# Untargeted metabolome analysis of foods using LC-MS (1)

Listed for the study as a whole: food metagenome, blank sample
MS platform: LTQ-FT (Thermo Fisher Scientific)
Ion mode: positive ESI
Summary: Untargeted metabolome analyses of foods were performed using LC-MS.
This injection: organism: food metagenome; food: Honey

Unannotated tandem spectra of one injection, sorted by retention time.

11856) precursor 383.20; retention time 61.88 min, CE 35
151.157|9%; 181.133|4%
197.119|5%; 206.941|5%
209.052|4%; 220.976|7%
228.266|14%; 229.153|6%
235.264|10%; 237.109|6%
239.200|6%; 248.081|3%
249.284|7%; 251.092|9%
253.230|7%; 263.216|5%
265.217|3%; 267.309|10%
271.311|9%; 281.084|14%
283.252|6%; 295.255|41%
297.030|4%; 309.176|11%
310.919|16%; 313.129|4%
321.279|4%; 322.340|5%
323.288|13%; 325.399|13%
336.893|5%; 341.368|19%
342.000|8%; 347.126|11%
364.298|37%; 365.256|100%

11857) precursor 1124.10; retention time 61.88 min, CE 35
1023.411|100%

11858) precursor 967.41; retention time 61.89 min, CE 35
355.239|100%; 539.600|61%
623.205|78%; 709.570|22%
751.746|34%; 805.113|48%
806.191|32%; 832.836|45%
875.112|56%; 948.977|70%

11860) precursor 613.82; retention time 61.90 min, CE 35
212.770|71%; 253.081|56%
281.209|55%; 361.362|40%
397.095|88%; 451.461|71%
454.404|24%; 462.222|94%
493.785|100%; 525.489|46%
551.593|60%; 563.256|41%
595.047|56%; 603.147|48%

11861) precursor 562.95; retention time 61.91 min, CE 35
213.069|18%; 315.375|40%
406.798|42%; 416.504|15%
419.060|24%; 443.513|73%
490.241|21%; 523.389|38%
526.866|76%; 527.534|22%
535.317|34%; 544.457|100%
545.250|76%

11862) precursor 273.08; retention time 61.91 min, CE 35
146.896|64%; 152.986|100%
178.999|5%; 188.979|10%
231.099|8%; 236.889|3%
255.129|12%

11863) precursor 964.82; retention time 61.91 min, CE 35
382.473|16%; 631.316|29%
640.321|22%; 794.108|65%
831.717|16%; 851.634|18%
880.383|15%; 929.064|31%
934.886|71%; 937.241|100%
941.522|18%; 947.407|26%
955.454|43%

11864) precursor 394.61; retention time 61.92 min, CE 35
233.177|4%; 263.094|3%
288.992|5%; 295.084|7%
304.242|10%; 331.236|3%
337.294|4%; 338.016|7%
345.052|6%; 349.328|6%
350.351|4%; 358.419|7%
363.240|8%; 365.153|4%
367.235|6%; 376.312|44%
377.255|100%; 380.348|6%
385.120|8%

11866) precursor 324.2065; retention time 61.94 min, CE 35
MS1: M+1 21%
212.110|4%; 268.147|100%

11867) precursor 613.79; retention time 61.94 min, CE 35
227.184|6%; 267.201|22%
306.228|11%; 376.394|17%
381.174|15%; 387.324|9%
394.996|13%; 432.147|16%
433.294|21%; 437.332|33%
451.113|47%; 455.439|7%
460.930|21%; 468.775|22%
469.716|24%; 482.152|7%
487.019|6%; 500.348|24%
518.112|26%; 518.770|9%
530.701|11%; 532.946|24%
536.364|21%; 541.384|9%
551.556|9%; 555.130|31%
569.889|28%; 577.009|18%
578.666|13%; 595.135|100%
596.173|16%; 597.642|17%
604.803|30%; 610.044|15%

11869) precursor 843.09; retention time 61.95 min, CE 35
253.744|9%; 367.396|47%
571.378|51%; 603.302|31%
663.706|19%; 665.914|18%
688.424|73%; 769.610|22%
796.465|40%; 798.131|19%
800.345|29%; 807.321|24%
824.336|55%; 825.346|100%

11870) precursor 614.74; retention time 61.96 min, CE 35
246.840|11%; 381.221|7%
390.123|8%; 395.084|24%
411.340|15%; 437.362|39%
438.174|10%; 439.068|11%
443.273|12%; 477.994|27%
487.966|57%; 513.188|13%
515.420|7%; 539.258|19%
561.146|47%; 568.058|38%
570.675|34%; 583.093|10%
596.452|35%; 597.260|100%
